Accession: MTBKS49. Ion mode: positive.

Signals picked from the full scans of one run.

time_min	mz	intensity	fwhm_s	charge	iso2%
12.86	625.438	1.1e2	28	-	-
12.86	847.437	1.1e2	5	-	-
12.86	616.413	1.0e2	9	-	-
12.86	503.329	9.5e1	9	-	-
12.86	820.469	8.6e1	7	-	-
12.86	772.389	8.3e1	5	-	-
12.86	435.269	7.3e1	8	-	-
12.86	791.421	7.0e1	4	-	-
12.86	511.324	6.9e1	6	-	-
12.86	891.472	6.2e1	3	-	-
12.86	367.139	6.2e1	9	-	-
12.86	707.406	5.8e1	10	-	-
12.86	756.428	5.2e1	3	-	-
12.86	653.363	4.9e1	9	-	-
12.87	877.478	1.4e2	13	1	-
12.87	836.457	9.4e1	12	-	-
12.87	657.460	9.1e1	6	-	-
12.87	869.414	8.2e1	7	-	-
12.87	862.475	8.1e1	5	-	-
12.87	895.425	7.6e1	2	-	-
12.87	479.198	5.2e1	6	-	-
12.88	862.489	8.4e1	6	-	-
12.88	807.427	8.2e1	6	-	-
12.88	383.159	8.2e1	3	-	-
12.88	647.383	7.7e1	22	-	-
12.88	858.533	7.2e1	3	-	-
12.88	1023.533	7.0e1	11	-	-
12.88	512.223	6.6e1	12	-	-
12.88	487.329	5.6e1	8	-	-
12.89	543.362	1.4e2	18	1	-
12.89	705.407	1.2e2	12	1	-
12.89	663.386	7.8e1	4	-	-
12.89	801.471	7.6e1	4	-	-
12.89	841.499	7.3e1	4	-	-
12.89	876.473	6.2e1	3	-	-
12.90	826.498	1.6e2	14	-	-
12.90	803.471	1.4e2	12	-	-
12.90	785.467	1.2e2	11	-	-
12.90	617.419	8.3e1	12	-	-
12.90	629.403	6.9e1	9	-	-
